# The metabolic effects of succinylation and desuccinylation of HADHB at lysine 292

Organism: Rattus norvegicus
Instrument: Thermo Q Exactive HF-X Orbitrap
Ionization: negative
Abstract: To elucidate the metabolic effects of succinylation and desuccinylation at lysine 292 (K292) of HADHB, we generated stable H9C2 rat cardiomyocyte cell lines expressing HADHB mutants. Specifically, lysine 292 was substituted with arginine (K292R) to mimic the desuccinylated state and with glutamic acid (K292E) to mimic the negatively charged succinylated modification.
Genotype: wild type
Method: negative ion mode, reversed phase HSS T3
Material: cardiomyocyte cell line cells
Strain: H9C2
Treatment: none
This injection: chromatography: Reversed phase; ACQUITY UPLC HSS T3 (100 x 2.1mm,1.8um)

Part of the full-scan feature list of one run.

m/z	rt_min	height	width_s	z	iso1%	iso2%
453.9788	2.01	7.2e5	7	-	-	-
253.2172	2.01	6.9e5	22	-	-	-
309.4583	2.01	5.6e5	8	-	-	-
151.0389	2.01	5.3e5	9	-	-	-
140.0455	2.01	4.8e5	7	-	-	-
459.1959	2.02	2.8e6	8	-	-	-
527.9699	2.02	2.6e6	34	-	-	-
218.0840	2.02	2.2e6	8	-	-	-
218.0777	2.02	2.1e6	9	-	-	-
334.0203	2.02	2.0e6	9	-	-	-
458.1772	2.02	1.7e6	4	-	-	-
282.9566	2.02	9.7e5	9	-	-	-
245.1140	2.02	8.9e5	11	-	-	-
517.1536	2.02	7.8e5	5	-	-	-
134.8642	2.02	6.3e5	11	-	-	-
396.0206	2.03	2.3e6	10	-	-	-
458.0198	2.03	1.6e6	10	-	-	-
330.1161	2.03	1.3e6	7	-	-	-
382.1087	2.03	1.2e6	10	-	-	-
240.0842	2.03	1.2e6	9	-	-	-
398.0162	2.03	1.1e6	8	-	-	-
358.0643	2.03	8.9e5	10	-	-	-
322.0882	2.03	8.0e5	4	-	-	-
94.9894	2.03	6.5e5	19	-	-	-
420.0663	2.03	6.4e5	9	-	-	-
618.9216	2.03	6.2e5	5	-	-	-
436.0370	2.04	1.0e6	12	-	-	-
236.9309	2.04	8.5e5	20	-	-	-
89.0183	2.04	7.6e5	10	-	-	-
576.9136	2.04	7.5e5	4	-	-	-
172.1417	2.04	7.4e5	24	-	-	-
163.0754	2.04	4.7e5	13	-	-	-
297.2425	2.06	7.7e5	15	-	-	-
108.0443	2.06	5.7e5	15	-	-	-
199.0968	2.06	5.2e5	4	-	-	-
94.9797	2.07	5.2e5	10	-	-	-
298.9312	2.07	5.0e5	11	-	-	-
449.2052	2.07	4.5e5	4	-	-	-
116.9712	2.08	7.2e6	25	-	-	-
283.4540	2.08	3.3e6	48	-	-	-
260.9760	2.08	1.3e6	22	-	-	-
242.0794	2.08	7.8e5	19	-	-	-
150.0552	2.08	5.5e5	10	-	-	-
280.9792	2.08	5.0e5	10	-	-	-
171.0269	2.09	2.7e6	25	-	-	-
270.0881	2.09	1.1e6	5	-	-	-
253.1556	2.09	6.7e5	6	-	-	-
217.0024	2.09	6.6e5	22	-	-	-
221.0924	2.09	6.3e5	4	-	-	-
79.9563	2.09	5.4e5	5	-	-	-
316.1507	2.09	5.1e5	5	-	-	-
514.2120	2.11	7.2e6	7	2	52	-
223.0184	2.11	3.4e6	24	-	-	-
305.0222	2.11	1.6e6	22	-	-	-
270.8454	2.11	5.2e5	7	-	-	-
234.8693	2.11	5.2e5	6	-	-	-
191.0553	2.11	4.8e5	7	-	-	-
252.4899	2.12	2.3e6	31	-	-	-
173.1175	2.12	4.8e5	8	-	-	-
158.0889	2.12	4.7e5	11	-	-	-
390.1351	2.13	2.3e6	12	1	23	-
185.0812	2.13	9.9e5	35	-	-	-
470.1405	2.13	6.9e5	4	-	-	-
387.0265	2.13	6.2e5	7	-	-	-
258.0436	2.14	1.8e6	8	-	-	-
219.5622	2.14	7.6e5	11	-	-	-
80.9642	2.14	7.1e5	17	-	-	-
208.9302	2.14	5.3e5	16	-	-	-
180.0154	2.16	1.6e6	7	-	-	-
132.0478	2.16	1.3e6	7	-	-	-
372.1204	2.16	8.9e5	10	-	-	-
343.0436	2.16	8.0e5	7	-	-	-
197.0486	2.17	2.8e6	13	-	-	-
324.0291	2.17	8.9e5	4	-	-	-
119.9458	2.17	7.2e5	10	-	-	-
269.0879	2.17	6.5e5	7	-	-	-
230.0956	2.18	1.6e6	7	-	-	-
208.0616	2.18	6.5e5	7	-	-	-
472.1551	2.18	6.2e5	5	-	-	-
386.0318	2.19	2.2e6	10	-	-	-
367.0876	2.19	1.1e6	14	-	-	-
155.0454	2.19	1.0e6	10	-	-	-
326.0272	2.19	1.0e6	4	-	-	-
497.1728	2.19	9.9e5	4	-	-	-
320.1274	2.19	9.2e5	5	-	-	-
444.1746	2.19	7.3e5	10	-	-	-
286.0878	2.21	1.5e6	12	-	-	-
607.0774	2.21	1.0e6	9	-	-	-
180.0412	2.21	8.6e5	10	-	-	-
516.1891	2.21	8.6e5	5	-	-	-
306.0923	2.22	6.8e6	6	1	10	-
417.2343	2.22	6.2e6	4	1	29	-
120.0743	2.22	4.7e6	7	-	-	-
492.1422	2.22	2.6e6	5	1	41	39
146.0902	2.22	2.3e6	7	-	-	-
227.1395	2.22	1.3e6	9	-	-	-
164.1235	2.22	8.4e5	7	-	-	-
326.1092	2.22	7.8e5	13	-	-	-
302.1349	2.22	7.8e5	8	-	-	-
201.0763	2.22	6.4e5	11	-	-	-
121.0807	2.23	5.2e6	6	-	-	-
554.1440	2.23	1.8e6	5	-	-	-
365.1353	2.23	1.6e6	5	-	-	-
433.1799	2.23	1.3e6	4	-	-	-
411.1982	2.23	1.3e6	4	-	-	-
450.1581	2.23	1.1e6	4	-	-	-
186.0554	2.23	1.0e6	4	-	-	-
147.0963	2.23	9.9e5	4	-	-	-
130.0649	2.23	9.1e5	4	-	-	-
357.0500	2.23	8.6e5	17	-	-	-
388.1746	2.23	7.1e5	5	-	-	-
113.0594	2.23	6.9e5	22	-	-	-
297.0468	2.23	6.6e5	16	-	-	-
355.0008	2.23	5.2e5	4	-	-	-
487.1113	2.24	3.0e6	6	1	31	-
149.0267	2.24	2.6e6	10	-	-	-
660.2569	2.24	2.1e6	5	1	36	-
549.1096	2.24	2.1e6	5	-	-	-
227.1034	2.24	1.9e6	7	-	-	-
655.2230	2.24	1.8e6	4	-	-	-
315.0959	2.24	1.5e6	10	-	-	-
382.9963	2.24	1.4e6	5	-	-	-
383.1452	2.24	1.3e6	4	-	-	-
277.0149	2.24	1.2e6	4	-	-	-
157.0764	2.24	1.2e6	7	-	-	-
401.1121	2.24	1.1e6	4	-	-	-
155.0008	2.24	9.5e5	32	-	-	-
388.0277	2.24	8.7e5	8	-	-	-
78.9607	2.24	8.7e5	25	-	-	-
184.0610	2.24	8.0e5	13	-	-	-
154.0613	2.24	7.6e5	8	-	-	-
111.0439	2.24	6.2e5	10	-	-	-
140.0343	2.24	6.0e5	23	-	-	-
162.0480	2.24	5.5e5	16	-	-	-
380.9990	2.26	3.0e6	9	-	-	-
225.0636	2.26	3.0e6	10	-	-	-
355.1258	2.26	2.2e6	5	-	-	-
219.0761	2.26	1.7e6	7	-	-	-
159.0918	2.26	1.7e6	6	-	-	-
442.9990	2.26	1.5e6	6	-	-	-
318.9989	2.26	1.4e6	13	-	-	-
235.0723	2.26	1.3e6	4	-	-	-
174.0225	2.26	1.2e6	6	-	-	-
219.1137	2.26	1.1e6	4	-	-	-
180.0659	2.26	1.0e6	7	-	-	-
194.0455	2.26	9.4e5	10	-	-	-
96.0079	2.26	8.6e5	17	-	-	-
187.0607	2.26	7.6e5	13	-	-	-
123.0078	2.26	7.3e5	9	-	-	-
408.0891	2.28	1.9e6	9	-	-	-
216.9801	2.28	1.7e6	12	-	-	-
402.1224	2.28	1.6e6	7	-	-	-
320.9959	2.28	1.0e6	16	-	-	-
424.1033	2.30	2.5e6	6	-	-	-
96.9552	2.30	7.5e5	7	-	-	-
257.9879	2.32	4.9e6	5	-	-	-
145.0495	2.32	4.2e6	39	-	-	-
143.0340	2.32	2.7e6	132	-	-	-
310.0451	2.32	9.9e5	4	-	-	-
312.9989	2.32	9.0e5	12	-	-	-
181.0052	2.33	4.7e6	4	-	-	-
234.0086	2.33	4.4e6	5	-	-	-
543.3123	2.33	3.7e6	4	-	-	-
317.9921	2.33	3.7e6	5	-	-	-
296.0087	2.33	3.7e6	5	-	-	-
236.0057	2.33	2.8e6	6	-	-	-
162.0548	2.33	2.2e6	6	-	-	-
419.0528	2.33	2.2e6	3	-	-	-
110.0235	2.33	5.7e5	34	-	-	-
414.5894	2.34	4.0e6	6	-	-	-
350.0758	2.34	2.7e6	4	-	-	-
364.0737	2.34	1.9e6	6	-	-	-
392.1195	2.34	1.4e6	22	-	-	-
183.0026	2.34	1.4e6	6	-	-	-
75.0078	2.34	1.1e6	33	-	-	-
279.0980	2.34	1.1e6	3	-	-	-
282.9665	2.34	1.0e6	20	-	-	-
319.9876	2.34	1.0e6	3	-	-	-
259.1301	2.35	6.9e6	13	1	16	-
342.5659	2.35	6.0e6	8	2	27	-
116.0167	2.35	1.0e6	5	-	-	-
154.9201	2.35	8.6e5	6	-	-	-
154.9184	2.35	7.6e5	13	-	-	-
750.1336	2.37	1.5e6	7	-	-	-
363.5717	2.38	6.1e6	7	-	-	-
227.0316	2.38	2.5e6	6	-	-	-
142.0499	2.38	1.3e6	86	-	-	-
301.0084	2.38	1.2e6	12	-	-	-
85.0648	2.39	3.6e6	8	-	-	-
899.3748	2.39	3.0e6	5	1	51	-
128.0166	2.39	2.9e6	14	-	-	-
99.0440	2.39	2.6e6	13	-	-	-
141.0091	2.39	1.2e6	13	-	-	-
163.0389	2.39	9.9e5	13	-	-	-
185.1540	2.39	9.1e5	7	-	-	-
449.1842	2.40	6.7e6	6	2	58	-
217.0640	2.40	5.6e6	6	-	-	-
176.0375	2.40	2.6e6	28	-	-	-
85.0283	2.40	2.4e6	10	-	-	-
129.4398	2.40	2.3e6	7	-	-	-
128.6709	2.40	2.2e6	7	-	-	-
195.1133	2.40	1.5e6	5	-	-	-
199.1330	2.40	1.2e6	66	-	-	-
372.1282	2.40	1.2e6	13	-	-	-
183.0771	2.40	1.1e6	5	-	-	-
164.8351	2.40	1.0e6	18	-	-	-
129.0397	2.42	4.3e6	18	-	-	-
190.0529	2.42	3.2e6	10	-	-	-
370.5798	2.43	4.8e6	10	2	36	-
560.0894	2.43	2.2e6	4	-	-	-
591.2479	2.43	1.9e6	6	2	77	-
507.1565	2.43	1.9e6	8	-	-	-
482.9600	2.43	1.4e6	26	-	-	-
538.1091	2.43	1.3e6	5	-	-	-
582.0727	2.43	1.3e6	4	-	-	-
484.0949	2.44	1.2e6	5	-	-	-
382.5500	2.45	2.4e6	26	-	-	-
129.0350	2.45	2.1e6	20	-	-	-
171.0115	2.47	5.2e6	7	-	-	-
227.0418	2.47	5.2e6	5	-	-	-
784.1444	2.47	3.1e6	8	1	30	28
271.9396	2.47	2.9e6	30	-	-	-
162.8383	2.47	2.9e6	17	-	-	-
185.1538	2.47	8.5e5	7	-	-	-
169.9909	2.48	2.1e6	13	-	-	-
202.9956	2.48	2.0e6	5	-	-	-
149.0089	2.48	1.8e6	8	-	-	-
168.0191	2.48	1.5e6	6	-	-	-
157.0499	2.48	1.4e6	24	-	-	-
289.0087	2.48	1.2e6	12	-	-	-
204.9938	2.48	1.1e6	5	-	-	-
156.0659	2.48	9.8e5	18	-	-	-
172.1414	2.48	8.9e5	16	-	-	-
158.0811	2.49	4.1e6	14	-	-	-
293.1130	2.49	3.1e6	9	-	-	-
252.0877	2.49	1.8e6	10	-	-	-
126.0007	2.49	1.8e6	12	-	-	-
506.9909	2.49	9.0e5	6	-	-	-
328.1511	2.50	2.3e6	5	-	-	-
214.8834	2.50	8.9e5	21	-	-	-
241.0692	2.52	2.1e6	18	-	-	-
391.5703	2.52	2.1e6	8	-	-	-
205.0526	2.52	9.3e5	6	-	-	-
331.0178	2.52	8.7e5	23	-	-	-
127.0388	2.53	2.2e6	29	-	-	-
558.9007	2.53	1.0e6	14	-	-	-
209.9892	2.53	9.3e5	13	-	-	-
145.0607	2.53	8.9e5	33	-	-	-
332.8456	2.53	8.2e5	7	-	-	-
85.0647	2.54	3.5e6	8	-	-	-
390.5616	2.54	3.1e6	11	-	-	-
227.2007	2.54	2.1e6	128	-	-	-
269.2113	2.54	1.2e6	13	-	-	-
383.0508	2.54	7.3e5	14	-	-	-
281.0996	2.55	5.4e6	7	-	-	-
189.0107	2.55	4.2e6	9	-	-	-
160.8413	2.55	3.0e6	65	-	-	-
129.4397	2.55	2.8e6	6	-	-	-
293.0618	2.55	1.8e6	14	-	-	-
124.0394	2.55	1.3e6	24	-	-	-
144.0440	2.55	1.1e6	9	-	-	-
137.0345	2.55	1.0e6	22	-	-	-
114.9324	2.55	1.0e6	11	-	-	-
141.0226	2.55	1.0e6	11	-	-	-
244.9719	2.55	9.7e5	6	-	-	-
244.9845	2.55	9.5e5	27	-	-	-
153.0218	2.55	8.9e5	12	-	-	-
102.0185	2.55	8.7e5	29	-	-	-
249.0139	2.57	5.6e6	18	-	-	-
128.6710	2.57	2.5e6	8	-	-	-
240.9768	2.57	2.0e6	23	-	-	-
306.9729	2.57	1.3e6	14	-	-	-
524.9290	2.57	1.2e6	45	-	-	-
782.1328	2.57	1.1e6	13	-	-	-
227.0310	2.58	2.7e6	8	-	-	-
250.1440	2.58	9.1e5	26	-	-	-
88.0110	2.58	6.1e5	24	-	-	-
320.1608	2.59	1.7e6	4	-	-	-
198.9173	2.59	9.8e5	32	-	-	-
203.0559	2.59	7.0e5	12	-	-	-
434.1310	2.60	2.7e6	7	-	-	-
297.4432	2.60	2.6e6	32	-	-	-
95.0240	2.60	9.4e5	46	-	-	-
125.0344	2.60	7.2e5	10	-	-	-
225.0616	2.60	7.1e5	51	-	-	-
106.0397	2.62	2.4e6	10	-	-	-
109.0395	2.62	1.8e6	23	-	-	-
172.1054	2.62	1.4e6	20	-	-	-
326.1094	2.62	1.1e6	11	-	-	-
426.1447	2.63	4.2e6	8	1	25	-
403.5547	2.63	2.3e6	25	-	-	-
198.9747	2.63	9.3e5	32	-	-	-
165.0740	2.63	8.7e5	24	-	-	-
448.0048	2.63	7.1e5	10	-	-	-
169.0496	2.63	6.1e5	14	-	-	-
481.9759	2.63	5.3e5	4	-	-	-
118.9682	2.64	3.2e6	62	-	-	-
386.1132	2.64	3.1e6	5	-	-	-
305.0224	2.64	1.7e6	53	-	-	-
273.0546	2.64	1.5e6	5	-	-	-
208.9822	2.64	1.5e6	60	-	-	-
359.0775	2.64	1.2e6	8	-	-	-
107.0351	2.64	1.0e6	7	-	-	-
140.0105	2.64	8.9e5	28	-	-	-
97.0285	2.64	8.7e5	8	-	-	-
336.0513	2.64	8.4e5	6	-	-	-
394.0570	2.65	4.8e6	5	1	14	-
571.2592	2.65	1.7e6	5	2	91	-
242.0794	2.65	8.2e5	21	-	-	-
286.1085	2.65	8.0e5	5	-	-	-
298.9302	2.65	7.9e5	20	-	-	-
108.9009	2.65	7.1e5	47	-	-	-
272.8418	2.65	5.3e5	8	-	-	-
83.0138	2.65	5.3e5	4	-	-	-
202.0532	2.65	4.7e5	4	-	-	-
223.0181	2.67	3.8e6	64	-	-	-
260.9756	2.67	1.6e6	59	-	-	-
344.1814	2.67	1.6e6	8	-	-	-
188.9856	2.67	1.0e6	10	-	-	-
94.9893	2.67	5.3e5	50	-	-	-
213.1492	2.67	4.7e5	7	-	-	-
96.0081	2.68	7.8e5	8	-	-	-
316.1884	2.68	7.6e5	4	-	-	-
110.0234	2.68	7.1e5	14	-	-	-
184.8855	2.68	6.3e5	32	-	-	-
82.0287	2.68	5.3e5	8	-	-	-
188.0922	2.69	3.0e6	8	-	-	-
96.9757	2.69	1.1e6	56	-	-	-
282.9563	2.69	7.8e5	35	-	-	-
182.0448	2.69	6.5e5	8	-	-	-
297.9445	2.69	6.5e5	7	-	-	-
213.1856	2.69	6.0e5	38	-	-	-
119.0382	2.69	5.8e5	4	-	-	-
190.0529	2.69	5.6e5	8	-	-	-
114.0598	2.69	5.0e5	13	-	-	-
219.1066	2.71	1.7e6	6	-	-	-
385.1536	2.71	1.2e6	8	2	45	-
258.9131	2.71	8.2e5	24	-	-	-
149.0456	2.71	8.0e5	29	-	-	-
166.0502	2.71	6.5e5	49	-	-	-
183.0653	2.71	5.6e5	29	-	-	-
150.8856	2.71	5.6e5	11	-	-	-
272.4409	2.71	5.2e5	9	-	-	-
181.0707	2.71	5.2e5	33	-	-	-
112.9982	2.71	4.6e5	10	-	-	-
218.1029	2.72	4.6e6	13	-	-	-
454.5713	2.72	7.9e5	19	-	-	-
152.0013	2.72	6.4e5	15	-	-	-
123.0077	2.72	5.5e5	49	-	-	-
138.0553	2.73	2.8e6	8	-	-	-
129.0429	2.73	1.8e6	7	-	-	-
243.1708	2.73	8.2e5	4	-	-	-
129.0727	2.73	6.7e5	7	-	-	-
213.0757	2.73	4.6e5	9	-	-	-
174.9457	2.73	4.6e5	5	-	-	-
579.0243	2.73	4.5e5	7	-	-	-
165.0183	2.74	6.1e6	15	1	7	-
771.3167	2.74	3.9e6	7	1	34	-
172.0971	2.74	9.3e5	8	-	-	-
129.0397	2.74	8.7e5	8	-	-	-
280.9788	2.74	7.1e5	26	-	-	-
793.2992	2.74	6.5e5	4	-	-	-
99.0189	2.74	5.4e5	8	-	-	-
110.0349	2.74	5.3e5	6	-	-	-
162.8924	2.74	4.9e5	7	-	-	-
422.1053	2.74	4.9e5	3	-	-	-
116.0422	2.76	6.5e5	48	-	-	-
89.0184	2.76	6.4e5	7	-	-	-
329.1220	2.77	7.5e5	6	-	-	-
286.0648	2.77	6.5e5	9	-	-	-
659.2477	2.77	4.8e5	5	-	-	-
273.1273	2.78	2.4e6	5	-	-	-
196.0102	2.78	8.5e5	7	-	-	-
89.0166	2.78	8.1e5	20	-	-	-
404.0556	2.78	7.0e5	23	-	-	-
230.1026	2.78	6.1e5	6	-	-	-
154.9177	2.78	4.8e5	26	-	-	-
139.0392	2.79	6.6e5	21	-	-	-
157.0498	2.81	3.3e6	10	-	-	-
565.0504	2.81	5.0e5	8	-	-	-
155.0336	2.81	4.8e5	37	-	-	-
129.0657	2.82	1.4e6	13	-	-	-
422.1589	2.82	1.0e6	12	-	-	-
405.1520	2.82	9.5e5	14	-	-	-
137.0234	2.83	4.5e6	9	-	-	-
93.0335	2.83	8.9e5	11	-	-	-
481.9765	2.83	6.0e5	6	-	-	-
320.1242	2.84	1.8e6	6	-	-	-
105.0182	2.84	1.1e6	56	-	-	-
113.0595	2.84	1.1e6	25	-	-	-
183.1019	2.84	8.0e5	42	-	-	-
404.1473	2.86	4.8e6	14	-	-	-
370.5803	2.86	2.4e6	11	2	26	-
308.9571	2.86	1.7e6	40	-	-	-
197.0216	2.86	1.2e6	69	-	-	-
426.1303	2.86	7.2e5	13	-	-	-
151.0250	2.86	6.5e5	35	-	-	-
97.0647	2.86	5.2e5	42	-	-	-
742.1693	2.87	1.9e6	9	1	36	-
243.1707	2.87	1.2e6	5	-	-	-
